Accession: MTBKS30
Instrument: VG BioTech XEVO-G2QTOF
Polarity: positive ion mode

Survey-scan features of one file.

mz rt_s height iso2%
592.288 265 4.2e2 -
130.966 265 5.1e2 -
128.951 265 4.4e2 -
169.978 265 4.2e2 -
257.190 265 4.3e2 -
158.005 265 5.9e2 -
595.168 266 4.7e2 -
371.204 266 5.8e2 -
141.091 266 4.2e2 -
409.167 266 4.9e2 -
169.089 266 4.1e2 -
287.055 266 3.8e2 -
130.008 266 4.1e2 -
934.264 266 4.9e2 -
251.128 266 4.1e2 -
409.159 267 5.3e2 -
210.159 267 4.0e2 -
169.977 267 3.7e2 -
549.213 267 5.8e2 -
371.208 267 6.7e2 -
111.020 267 6.9e2 -
409.164 267 3.7e2 -
934.282 268 5.6e2 -
606.279 268 5.5e2 -
211.167 268 5.1e2 -
426.150 268 3.8e2 -
186.954 268 3.7e2 -
933.252 268 3.9e2 -
110.020 269 5.2e2 -
371.210 269 5.2e2 -
365.142 269 5.6e2 -
193.156 269 5.2e2 -
371.202 269 4.9e2 -
593.300 269 8.0e2 -
409.163 269 5.0e2 -
711.278 269 8.5e2 -
711.256 269 5.6e2 -
177.055 269 5.8e2 -
192.146 269 4.1e2 -
130.008 269 3.7e2 -
549.220 269 7.5e2 -
711.268 270 7.9e2 -
381.142 270 5.2e2 -
712.269 270 4.1e2 -
577.295 270 7.3e2 -
137.096 270 5.8e2 -
112.018 270 4.0e2 -
577.316 271 7.8e2 -
567.218 271 5.4e2 -
212.171 271 4.9e2 -
381.134 271 4.2e2 -
595.311 271 3.9e2 -
251.128 271 7.8e2 -
594.301 271 8.5e2 -
594.321 271 7.0e2 -
593.291 271 4.6e2 -
233.117 272 8.7e2 -
381.141 272 5.2e2 -
590.287 272 5.8e2 -
610.304 272 4.8e2 -
590.275 272 5.0e2 -
374.225 272 9.0e2 -
109.100 272 4.6e2 -
411.178 272 7.7e2 -
739.350 272 6.1e2 -
418.278 272 3.8e2 -
578.307 272 4.6e2 -
194.162 272 6.7e2 -
593.296 272 5.1e2 -
119.084 273 9.3e2 -
551.236 273 7.9e2 -
577.309 273 9.3e2 -
569.238 273 4.3e2 -
212.173 273 9.9e2 -
365.143 273 4.9e2 -
606.273 273 7.5e2 -
551.230 273 1.1e3 -
713.291 274 4.7e2 -
575.291 274 4.4e2 -
469.253 274 3.8e2 -
626.287 274 5.7e2 -
169.977 274 4.8e2 -
567.227 274 7.2e2 -
153.128 274 4.7e2 -
550.222 274 7.2e2 -
110.020 274 4.3e2 -
607.281 275 5.3e2 -
584.228 275 5.1e2 -
626.296 275 4.2e2 -
251.124 275 3.8e2 -
177.055 275 6.0e2 -
547.212 275 3.7e2 -
167.071 275 6.0e2 -
576.297 275 4.2e2 -
607.271 276 3.7e2 -
169.087 276 6.6e2 -
177.055 276 6.1e2 -
583.209 276 5.9e2 -
583.235 276 5.8e2 -
404.188 276 1.1e3 -
286.640 276 8.4e2 -
753.336 276 4.1e2 40
611.295 276 1.0e3 -
286.637 277 9.3e2 -
111.020 277 8.0e2 -
217.122 277 3.8e2 -
128.950 277 3.8e2 -
551.229 277 3.8e2 -
547.204 277 9.3e2 -
608.791 277 5.2e2 -
423.205 277 1.0e3 -
593.276 277 5.9e2 -
125.097 277 4.7e2 -
272.641 277 4.0e2 -
277.632 277 8.8e2 -
611.306 277 8.7e2 -
404.192 278 1.0e3 -
583.225 278 4.9e2 -
611.287 278 7.5e2 -
573.274 278 4.5e2 -
125.059 278 3.9e2 -
573.281 278 4.4e2 -
572.269 278 1.1e3 -
611.299 278 7.8e2 -
576.312 278 5.2e2 -
423.257 279 4.2e2 -
567.232 279 5.8e2 -
119.085 279 4.0e2 -
594.310 279 1.1e3 -
576.302 279 1.0e3 -
425.306 279 5.7e2 -
594.325 280 4.8e2 -
158.003 280 7.2e2 -
169.977 280 4.2e2 -
576.292 280 6.7e2 -
593.284 280 3.9e2 -
397.131 280 3.9e2 -
785.434 280 3.8e2 -
441.301 281 6.6e2 -
738.328 281 6.6e2 -
567.228 281 7.4e2 -
594.318 281 7.0e2 -
594.303 281 7.4e2 -
365.141 282 8.8e2 -
143.071 282 6.1e2 -
169.975 283 4.0e2 -
409.169 283 6.2e2 -
755.339 283 4.0e2 -
342.153 283 1.1e3 -
608.284 283 8.6e2 -
177.051 283 4.4e2 -
453.274 283 4.1e2 -
267.172 283 4.5e2 -
719.321 283 1.1e3 -
209.155 283 5.6e2 -
185.080 283 5.1e2 -
754.333 283 4.8e2 -
125.096 283 4.1e2 -
408.262 283 6.1e2 -
553.235 283 3.9e2 -
143.069 283 5.7e2 -
552.241 283 1.1e3 -
719.326 283 7.9e2 -
342.657 283 5.5e2 -
534.234 283 4.1e2 -
422.189 284 3.7e2 -
381.136 284 4.6e2 -
754.323 284 4.1e2 -
567.236 284 6.0e2 -
754.335 285 3.7e2 -
123.116 285 4.1e2 -
495.165 285 1.1e3 -
738.338 285 1.1e3 -
440.202 285 9.5e2 -
192.146 285 8.4e2 -
455.265 286 5.9e2 -
737.354 286 4.3e2 -
1151.556 286 5.5e2 -
738.341 286 3.8e2 -
495.157 286 3.7e2 -
457.300 287 4.8e2 -
1151.535 287 4.1e2 -
753.314 287 4.0e2 -
783.382 287 6.2e2 -
737.328 287 5.9e2 -
425.304 287 5.9e2 -
329.249 287 5.4e2 -
435.257 287 5.0e2 -
472.290 287 4.6e2 -
422.197 287 4.3e2 -
441.305 287 4.0e2 -
177.054 287 7.4e2 -
609.296 287 4.9e2 -
141.090 287 4.8e2 -
133.100 287 5.0e2 -
425.265 287 4.5e2 -
239.179 287 4.4e2 -
435.252 287 6.6e2 -
472.278 287 5.4e2 -
459.275 287 4.2e2 -
